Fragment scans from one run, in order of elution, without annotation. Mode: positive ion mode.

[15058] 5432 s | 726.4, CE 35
<peaks>
529.4 (100)
708.7 (23)
691.2 (16)
673.3 (9)
511.5 (8)
652.6 (7)
597.5 (7)
538.4 (6)
229.2 (6)
307.1 (6)
461.5 (6)
709.5 (6)
571.3 (6)
649.2 (5)
309.3 (5)
471.1 (5)
217.1 (5)
513.2 (5)
437.3 (5)
601.7 (5)
680.4 (4)
679.2 (4)
</peaks>

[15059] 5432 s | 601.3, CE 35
<peaks>
583.3 (100)
543.3 (32)
497.1 (24)
584.3 (23)
395.4 (21)
527.0 (21)
566.1 (20)
509.2 (19)
373.2 (14)
457.5 (12)
565.2 (12)
415.0 (12)
540.9 (12)
450.3 (11)
325.4 (11)
469.5 (10)
351.6 (10)
298.3 (10)
513.1 (9)
499.6 (8)
379.7 (7)
255.1 (7)
</peaks>

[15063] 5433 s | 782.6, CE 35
<peaks>
745.9 (100)
764.5 (69)
359.4 (49)
502.6 (38)
366.4 (34)
306.3 (26)
610.0 (24)
554.3 (24)
566.4 (24)
382.2 (22)
304.4 (21)
711.8 (21)
654.1 (20)
637.2 (20)
536.1 (20)
598.5 (19)
522.4 (18)
511.4 (18)
506.5 (17)
581.4 (16)
646.4 (16)
419.7 (16)
</peaks>

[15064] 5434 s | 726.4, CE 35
<peaks>
529.3 (100)
511.6 (19)
708.2 (13)
673.6 (13)
547.4 (9)
307.4 (7)
597.4 (6)
691.6 (6)
437.3 (5)
297.2 (5)
501.3 (5)
380.3 (4)
666.4 (4)
690.9 (4)
605.3 (4)
709.2 (4)
558.7 (3)
461.0 (3)
313.3 (3)
427.3 (3)
</peaks>

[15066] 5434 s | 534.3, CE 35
<peaks>
499.0 (100)
517.3 (83)
516.2 (48)
426.8 (46)
498.4 (37)
281.0 (22)
384.9 (16)
325.0 (14)
296.6 (13)
234.2 (13)
240.9 (10)
333.3 (9)
502.0 (9)
410.9 (9)
436.3 (8)
237.0 (7)
489.6 (7)
474.3 (7)
472.3 (7)
398.8 (6)
368.5 (6)
409.1 (6)
</peaks>

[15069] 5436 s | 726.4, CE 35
<peaks>
530.4 (100)
708.7 (31)
462.5 (29)
529.4 (28)
512.3 (22)
667.6 (18)
255.9 (16)
307.3 (15)
317.1 (15)
648.5 (15)
693.6 (14)
609.6 (14)
283.2 (13)
692.4 (13)
709.6 (13)
594.9 (12)
355.3 (12)
639.4 (12)
593.4 (11)
547.5 (11)
606.5 (11)
481.2 (11)
</peaks>

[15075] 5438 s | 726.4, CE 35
<peaks>
530.4 (100)
529.2 (45)
512.4 (39)
692.2 (37)
511.4 (26)
462.5 (22)
710.3 (17)
548.5 (17)
667.3 (15)
638.8 (15)
389.3 (14)
695.4 (14)
674.3 (12)
474.4 (12)
653.2 (11)
429.6 (11)
539.3 (10)
441.3 (10)
287.4 (10)
483.6 (9)
479.2 (8)
225.2 (8)
</peaks>

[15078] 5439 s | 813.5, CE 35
<peaks>
651.5 (100)
633.5 (15)
650.8 (8)
795.3 (4)
</peaks>

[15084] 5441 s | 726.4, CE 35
<peaks>
530.5 (100)
529.4 (55)
512.4 (41)
461.3 (37)
709.8 (28)
692.4 (21)
674.3 (21)
511.4 (20)
462.4 (20)
457.7 (18)
656.4 (15)
486.5 (15)
513.2 (13)
548.6 (12)
537.3 (12)
547.8 (12)
665.4 (11)
493.1 (11)
320.7 (10)
347.4 (10)
598.0 (10)
307.2 (10)
</peaks>

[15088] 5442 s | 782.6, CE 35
<peaks>
765.3 (100)
277.4 (29)
747.4 (25)
253.1 (23)
503.5 (23)
627.4 (21)
569.3 (20)
551.4 (20)
375.2 (19)
679.3 (19)
681.6 (18)
421.6 (18)
405.2 (18)
737.7 (17)
613.4 (16)
651.4 (16)
725.6 (15)
511.5 (14)
533.2 (13)
475.2 (13)
621.5 (13)
599.3 (13)
</peaks>

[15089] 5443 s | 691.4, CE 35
<peaks>
357.2 (100)
529.4 (42)
673.5 (33)
511.4 (16)
672.9 (8)
631.2 (7)
655.2 (7)
257.2 (6)
545.3 (6)
599.3 (5)
595.5 (5)
503.3 (5)
501.3 (4)
441.3 (3)
223.1 (3)
</peaks>

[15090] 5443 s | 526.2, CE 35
<peaks>
509.4 (100)
508.4 (56)
481.8 (38)
490.2 (37)
507.3 (35)
377.7 (33)
176.9 (28)
337.4 (27)
466.7 (24)
284.3 (24)
172.3 (22)
343.5 (22)
450.3 (22)
323.1 (19)
373.5 (19)
353.4 (19)
425.0 (18)
302.2 (18)
237.4 (17)
441.2 (16)
401.3 (16)
327.4 (14)
</peaks>

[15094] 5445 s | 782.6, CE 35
<peaks>
765.4 (100)
553.4 (58)
631.6 (40)
747.3 (35)
621.4 (30)
539.1 (30)
525.2 (29)
476.2 (28)
308.3 (27)
711.7 (26)
665.1 (24)
551.4 (24)
558.6 (23)
633.3 (22)
639.5 (19)
663.0 (18)
737.8 (18)
729.4 (18)
265.2 (17)
723.6 (17)
509.3 (16)
587.3 (16)
</peaks>

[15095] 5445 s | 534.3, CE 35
<peaks>
516.4 (100)
498.9 (47)
474.3 (37)
517.3 (33)
460.1 (25)
498.3 (16)
169.0 (16)
257.9 (14)
470.4 (14)
297.6 (13)
409.0 (12)
295.4 (12)
305.2 (12)
502.6 (11)
296.1 (11)
343.2 (10)
375.4 (10)
448.7 (9)
515.2 (9)
359.3 (9)
449.6 (8)
306.1 (8)
</peaks>

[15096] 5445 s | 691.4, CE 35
<peaks>
357.3 (100)
529.5 (25)
673.6 (8)
631.4 (8)
447.3 (7)
511.3 (7)
672.9 (5)
437.2 (3)
527.3 (3)
</peaks>

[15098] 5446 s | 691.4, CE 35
<peaks>
357.2 (100)
529.4 (23)
673.5 (18)
631.2 (13)
511.4 (11)
257.2 (8)
501.5 (5)
655.5 (3)
</peaks>

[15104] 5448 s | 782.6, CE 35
<peaks>
765.4 (100)
747.0 (94)
401.2 (68)
621.4 (61)
723.5 (59)
502.6 (49)
413.6 (42)
327.2 (41)
753.6 (37)
261.1 (34)
663.3 (34)
403.5 (33)
517.3 (33)
635.3 (30)
449.5 (29)
429.1 (26)
637.5 (24)
397.5 (24)
441.5 (24)
483.5 (24)
305.4 (23)
249.2 (21)
</peaks>

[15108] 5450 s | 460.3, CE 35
<peaks>
424.9 (100)
442.7 (62)
441.8 (51)
443.3 (45)
295.2 (35)
196.9 (28)
182.3 (24)
401.3 (24)
425.5 (20)
209.1 (19)
411.2 (18)
346.9 (17)
350.4 (17)
254.0 (16)
405.4 (14)
379.4 (14)
321.5 (13)
235.2 (13)
283.1 (12)
424.1 (12)
355.1 (11)
392.0 (11)
</peaks>

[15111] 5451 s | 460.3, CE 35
<peaks>
442.4 (100)
425.1 (76)
443.2 (45)
410.8 (26)
415.3 (18)
281.4 (16)
416.5 (16)
441.2 (15)
326.4 (15)
373.6 (15)
402.4 (13)
312.2 (12)
344.2 (11)
161.1 (11)
328.2 (11)
333.3 (11)
205.0 (11)
239.3 (10)
433.0 (10)
207.4 (9)
393.4 (9)
432.2 (9)
</peaks>

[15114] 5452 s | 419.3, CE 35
<peaks>
401.4 (100)
356.5 (70)
317.2 (62)
358.6 (48)
207.2 (47)
271.2 (43)
235.3 (40)
373.3 (38)
371.4 (32)
400.8 (29)
361.5 (28)
195.1 (26)
287.1 (24)
227.0 (23)
331.3 (23)
212.9 (20)
383.6 (17)
274.6 (17)
299.2 (16)
237.2 (15)
186.4 (15)
335.1 (15)
</peaks>

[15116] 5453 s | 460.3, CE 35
<peaks>
424.9 (100)
374.7 (44)
207.2 (44)
443.3 (40)
375.5 (32)
254.1 (31)
414.1 (25)
442.5 (25)
278.2 (24)
400.1 (23)
372.1 (22)
447.9 (22)
191.3 (22)
386.6 (22)
368.4 (21)
445.5 (20)
286.3 (19)
391.5 (18)
279.1 (16)
397.9 (16)
312.2 (15)
289.1 (15)
</peaks>

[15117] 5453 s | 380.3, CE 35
<peaks>
362.3 (100)
235.0 (69)
306.9 (25)
280.2 (24)
320.1 (18)
356.9 (15)
338.4 (14)
334.4 (13)
262.5 (12)
366.3 (11)
299.1 (10)
264.4 (10)
217.0 (10)
247.3 (9)
133.1 (9)
185.0 (8)
276.3 (8)
197.9 (8)
363.3 (8)
209.3 (6)
273.5 (6)
324.3 (6)
</peaks>

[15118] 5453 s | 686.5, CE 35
<peaks>
668.5 (100)
651.2 (80)
669.2 (62)
637.1 (37)
524.0 (34)
439.3 (34)
479.1 (29)
569.2 (27)
521.6 (24)
547.1 (23)
403.1 (22)
297.0 (20)
510.8 (20)
318.8 (19)
625.3 (19)
369.1 (19)
379.0 (18)
383.1 (16)
623.0 (16)
426.0 (16)
223.1 (15)
526.2 (15)
</peaks>

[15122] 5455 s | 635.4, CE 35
<peaks>
493.3 (100)
617.4 (56)
313.3 (21)
591.2 (15)
283.3 (13)
407.2 (8)
537.5 (4)
494.3 (3)
</peaks>

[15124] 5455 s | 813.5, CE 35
<peaks>
651.4 (100)
633.4 (13)
</peaks>

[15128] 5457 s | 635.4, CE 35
<peaks>
493.4 (100)
617.4 (64)
313.3 (24)
283.3 (13)
591.3 (13)
407.4 (7)
</peaks>

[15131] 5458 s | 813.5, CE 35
<peaks>
651.3 (100)
633.5 (14)
</peaks>

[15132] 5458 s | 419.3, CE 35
<peaks>
401.3 (100)
361.3 (39)
373.5 (38)
318.8 (34)
235.0 (33)
383.5 (32)
345.0 (32)
217.2 (28)
287.0 (27)
271.1 (23)
335.2 (22)
357.1 (21)
279.6 (21)
255.2 (20)
241.3 (19)
269.2 (18)
275.4 (18)
177.0 (17)
400.3 (16)
251.0 (16)
325.2 (14)
368.9 (14)
</peaks>

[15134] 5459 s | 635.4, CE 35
<peaks>
493.3 (100)
617.4 (53)
313.3 (23)
591.3 (14)
283.4 (11)
407.5 (7)
</peaks>

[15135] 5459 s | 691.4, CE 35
<peaks>
357.3 (100)
529.4 (74)
673.4 (73)
511.4 (16)
599.3 (16)
631.2 (15)
655.5 (15)
401.2 (12)
257.3 (11)
501.4 (11)
637.4 (7)
393.4 (6)
630.3 (6)
459.5 (5)
527.4 (5)
519.4 (5)
441.1 (5)
268.7 (5)
461.4 (4)
503.5 (4)
571.1 (4)
485.2 (4)
</peaks>

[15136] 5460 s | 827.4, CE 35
<peaks>
665.3 (100)
647.4 (12)
633.4 (9)
</peaks>

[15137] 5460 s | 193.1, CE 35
<peaks>
165.0 (100)
163.1 (54)
135.0 (26)
160.9 (24)
107.0 (5)
133.0 (3)
</peaks>

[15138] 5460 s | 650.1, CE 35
<peaks>
631.3 (100)
632.4 (61)
589.5 (49)
307.3 (33)
543.4 (31)
590.8 (31)
603.9 (26)
594.0 (23)
507.4 (23)
537.5 (23)
613.2 (22)
401.1 (21)
435.4 (19)
587.6 (17)
491.3 (17)
575.3 (17)
419.4 (16)
335.1 (15)
461.6 (15)
489.7 (15)
377.2 (15)
269.2 (14)
</peaks>

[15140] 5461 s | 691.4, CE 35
<peaks>
529.3 (100)
673.4 (68)
357.2 (42)
511.3 (20)
655.3 (18)
461.4 (10)
547.5 (9)
631.0 (8)
421.0 (7)
519.3 (6)
441.3 (6)
455.3 (6)
501.3 (6)
339.3 (5)
599.4 (5)
517.5 (5)
581.2 (5)
257.2 (5)
445.3 (4)
379.4 (4)
577.7 (4)
503.4 (4)
</peaks>

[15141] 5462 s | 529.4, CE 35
<peaks>
511.4 (100)
223.2 (29)
419.3 (25)
455.4 (22)
437.4 (15)
297.2 (6)
159.0 (6)
493.4 (5)
401.3 (5)
233.2 (5)
229.3 (5)
459.4 (4)
301.3 (4)
287.1 (4)
381.4 (4)
267.2 (4)
339.4 (4)
457.3 (4)
445.4 (4)
281.4 (4)
365.0 (4)
309.0 (3)
</peaks>

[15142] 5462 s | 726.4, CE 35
<peaks>
513.4 (100)
710.6 (66)
531.5 (64)
693.4 (62)
530.4 (60)
529.4 (54)
461.8 (39)
711.4 (34)
699.8 (33)
307.2 (32)
496.0 (30)
511.4 (29)
675.5 (28)
370.4 (28)
669.1 (25)
598.8 (25)
588.6 (25)
692.6 (24)
597.5 (24)
318.2 (22)
395.6 (21)
709.7 (20)
</peaks>

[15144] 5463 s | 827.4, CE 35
<peaks>
665.2 (100)
647.3 (19)
633.4 (18)
</peaks>

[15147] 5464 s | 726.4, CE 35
<peaks>
529.4 (100)
511.4 (26)
691.3 (15)
461.4 (14)
673.4 (11)
708.5 (11)
297.1 (9)
437.2 (7)
547.4 (6)
307.1 (6)
419.2 (4)
501.5 (4)
367.5 (4)
401.3 (4)
546.7 (4)
709.5 (3)
</peaks>

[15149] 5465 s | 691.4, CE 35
<peaks>
529.4 (100)
673.5 (49)
357.1 (22)
511.4 (19)
501.4 (11)
461.3 (11)
672.7 (9)
599.3 (8)
630.9 (8)
655.5 (7)
547.3 (6)
645.4 (6)
437.4 (5)
419.4 (5)
637.5 (4)
229.2 (4)
517.3 (4)
471.4 (4)
493.4 (4)
609.3 (4)
299.4 (4)
519.4 (3)
</peaks>

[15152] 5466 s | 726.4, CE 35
<peaks>
529.4 (100)
511.3 (21)
461.5 (20)
547.4 (14)
673.5 (13)
691.5 (10)
419.4 (7)
690.9 (7)
307.3 (6)
297.2 (5)
501.3 (5)
455.4 (4)
709.1 (4)
695.4 (4)
708.0 (4)
437.3 (4)
</peaks>

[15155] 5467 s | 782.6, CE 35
<peaks>
502.6 (100)
764.4 (77)
662.6 (61)
271.3 (59)
615.4 (54)
426.8 (50)
670.6 (47)
463.1 (46)
728.6 (46)
746.4 (42)
538.6 (41)
455.2 (39)
478.0 (37)
724.3 (34)
706.2 (33)
580.5 (33)
733.3 (33)
349.4 (29)
439.0 (29)
520.4 (26)
494.2 (25)
736.0 (24)
</peaks>

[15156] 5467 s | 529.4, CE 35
<peaks>
511.4 (100)
437.4 (32)
223.2 (29)
419.4 (14)
455.3 (11)
269.1 (9)
493.5 (8)
301.2 (8)
335.4 (6)
401.4 (6)
459.4 (6)
383.0 (5)
187.2 (5)
297.2 (5)
267.2 (4)
285.4 (4)
235.1 (4)
329.2 (4)
283.0 (4)
165.2 (4)
501.4 (4)
197.2 (4)
</peaks>

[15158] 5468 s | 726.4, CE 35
<peaks>
529.5 (100)
511.4 (25)
673.5 (14)
547.2 (13)
691.3 (10)
461.3 (9)
419.4 (7)
297.2 (7)
455.5 (4)
690.4 (4)
222.7 (4)
708.3 (3)
431.3 (3)
307.4 (3)
409.4 (3)
</peaks>

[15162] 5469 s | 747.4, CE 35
<peaks>
729.5 (100)
507.2 (95)
519.0 (86)
592.5 (38)
415.5 (37)
469.4 (33)
547.6 (33)
703.2 (31)
577.2 (29)
728.4 (29)
712.4 (28)
529.6 (27)
690.8 (27)
605.5 (26)
472.1 (24)
685.8 (23)
369.4 (23)
633.3 (23)
701.2 (22)
535.6 (21)
453.4 (20)
515.1 (19)
</peaks>

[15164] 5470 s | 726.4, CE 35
<peaks>
530.4 (100)
692.2 (50)
512.3 (28)
529.3 (26)
708.6 (18)
674.5 (18)
462.5 (12)
695.2 (12)
709.5 (12)
547.7 (11)
607.2 (10)
710.2 (10)
221.0 (9)
499.5 (9)
521.2 (9)
557.4 (9)
609.0 (9)
616.3 (8)
545.8 (8)
548.6 (7)
509.2 (7)
419.7 (7)
</peaks>

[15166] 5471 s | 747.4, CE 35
<peaks>
519.4 (100)
679.2 (40)
729.5 (34)
469.3 (25)
728.2 (20)
535.6 (18)
605.4 (17)
492.6 (17)
403.4 (15)
659.4 (14)
365.4 (14)
507.3 (14)
311.2 (12)
585.2 (11)
393.3 (10)
529.5 (10)
233.1 (10)
513.3 (9)
557.3 (8)
601.4 (8)
314.9 (8)
515.2 (8)
</peaks>

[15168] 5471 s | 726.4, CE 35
<peaks>
531.5 (100)
693.4 (36)
643.1 (27)
530.3 (24)
512.2 (22)
455.3 (19)
710.5 (18)
437.6 (18)
470.1 (17)
421.5 (16)
287.1 (15)
513.2 (15)
424.6 (15)
493.8 (15)
566.6 (15)
638.2 (15)
420.5 (14)
672.3 (14)
696.5 (13)
549.1 (13)
575.0 (12)
429.2 (12)
</peaks>

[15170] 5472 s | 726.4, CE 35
<peaks>
530.5 (100)
529.4 (57)
674.3 (46)
709.6 (38)
692.7 (36)
555.0 (24)
692.0 (23)
512.6 (22)
667.3 (21)
598.4 (18)
648.5 (17)
502.5 (17)
382.5 (15)
399.3 (14)
501.5 (13)
539.3 (13)
351.0 (13)
511.1 (13)
438.2 (12)
267.0 (12)
335.1 (12)
462.4 (10)
</peaks>

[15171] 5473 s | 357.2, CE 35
<peaks>
257.1 (100)
339.4 (50)
338.4 (24)
296.6 (10)
321.3 (6)
325.3 (4)
315.5 (4)
247.1 (4)
299.6 (3)
216.1 (3)
283.1 (3)
</peaks>

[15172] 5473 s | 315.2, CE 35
<peaks>
283.2 (100)
173.2 (15)
265.2 (12)
297.3 (10)
137.1 (6)
296.7 (6)
171.0 (5)
145.1 (4)
</peaks>

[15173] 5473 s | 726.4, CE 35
<peaks>
531.1 (100)
709.9 (53)
503.2 (51)
682.3 (49)
693.3 (46)
657.7 (43)
547.7 (42)
711.7 (42)
408.8 (36)
513.1 (34)
421.5 (30)
366.4 (26)
271.3 (24)
584.1 (23)
354.9 (21)
490.3 (21)
256.3 (20)
420.4 (20)
519.6 (20)
582.3 (19)
463.7 (19)
647.2 (18)
</peaks>

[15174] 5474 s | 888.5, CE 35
<peaks>
673.3 (100)
529.4 (87)
828.2 (18)
691.3 (17)
459.4 (15)
341.3 (13)
852.6 (13)
716.5 (12)
483.4 (11)
306.5 (10)
845.1 (9)
545.1 (9)
475.7 (9)
375.0 (9)
738.6 (9)
586.1 (8)
320.6 (8)
663.6 (8)
721.5 (8)
660.5 (8)
694.8 (6)
804.5 (6)
</peaks>

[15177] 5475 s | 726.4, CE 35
<peaks>
530.4 (100)
692.5 (46)
674.2 (42)
512.4 (30)
709.4 (24)
529.4 (21)
461.1 (18)
579.2 (16)
653.4 (15)
708.8 (15)
697.7 (14)
569.4 (14)
545.5 (14)
337.5 (13)
401.2 (13)
611.3 (12)
597.2 (12)
639.2 (11)
368.7 (11)
548.5 (11)
465.2 (10)
481.0 (10)
</peaks>

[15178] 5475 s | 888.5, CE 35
<peaks>
529.5 (100)
673.4 (80)
826.3 (17)
632.4 (16)
786.8 (15)
618.5 (13)
387.4 (11)
842.3 (10)
838.7 (10)
870.6 (9)
548.4 (9)
830.1 (9)
354.4 (9)
323.2 (8)
769.6 (8)
788.8 (8)
334.8 (7)
489.6 (7)
628.1 (7)
285.1 (7)
371.3 (7)
726.2 (6)
</peaks>

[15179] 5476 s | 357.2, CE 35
<peaks>
257.2 (100)
339.3 (66)
338.5 (58)
247.2 (13)
325.3 (10)
283.3 (7)
297.2 (7)
149.1 (6)
203.2 (5)
315.3 (5)
151.0 (4)
342.9 (4)
191.1 (4)
163.1 (3)
329.4 (3)
165.2 (3)
209.4 (3)
</peaks>

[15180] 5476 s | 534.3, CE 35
<peaks>
516.5 (100)
446.8 (34)
474.2 (27)
504.2 (22)
475.4 (21)
284.7 (20)
476.4 (20)
281.4 (15)
363.6 (15)
498.3 (14)
266.3 (14)
488.4 (14)
503.4 (14)
517.9 (13)
297.4 (12)
341.8 (12)
250.2 (11)
443.1 (11)
167.2 (10)
414.4 (9)
334.4 (9)
491.3 (9)
</peaks>

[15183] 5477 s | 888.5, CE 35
<peaks>
529.3 (100)
673.4 (66)
870.4 (25)
511.3 (23)
830.4 (17)
561.3 (10)
852.5 (9)
851.9 (9)
631.4 (9)
693.5 (9)
588.5 (8)
869.7 (8)
659.1 (8)
842.1 (7)
853.5 (7)
459.4 (7)
491.4 (7)
409.4 (7)
824.6 (6)
437.4 (6)
350.1 (6)
436.4 (6)
</peaks>

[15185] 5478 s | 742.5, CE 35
<peaks>
709.9 (100)
724.1 (83)
689.8 (46)
697.3 (40)
435.3 (35)
545.2 (35)
682.4 (34)
707.1 (34)
478.9 (32)
664.8 (32)
311.1 (30)
542.6 (27)
598.4 (26)
442.4 (22)
556.5 (22)
657.5 (21)
706.0 (21)
450.2 (20)
647.3 (18)
283.2 (18)
671.4 (18)
676.6 (17)
</peaks>

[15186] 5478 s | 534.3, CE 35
<peaks>
516.2 (100)
517.1 (46)
499.0 (46)
474.4 (26)
378.7 (26)
282.3 (26)
224.2 (24)
488.4 (21)
467.3 (19)
190.0 (19)
397.2 (18)
476.5 (17)
225.0 (17)
240.0 (17)
364.4 (17)
456.0 (16)
328.8 (16)
481.0 (15)
311.4 (14)
362.1 (14)
179.1 (14)
411.1 (14)
</peaks>

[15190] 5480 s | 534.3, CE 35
<peaks>
516.4 (100)
409.1 (69)
517.2 (46)
296.5 (38)
515.2 (33)
223.4 (32)
498.4 (31)
216.4 (29)
485.4 (28)
281.2 (26)
534.6 (24)
284.4 (24)
499.1 (24)
519.0 (22)
248.8 (22)
168.9 (22)
427.0 (19)
452.6 (19)
288.0 (18)
225.4 (18)
298.5 (18)
488.2 (18)
</peaks>

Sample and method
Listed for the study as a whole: Petroselinum crispum, blank sample
Acquired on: LTQ-FT (Thermo Fisher Scientific)
Sample: cultivar: Paramount; treatment: greenhouse grown, 15N labeled; organism: Petroselinum crispum; tissue: shoot
Study: LC-MS analysis of parsley
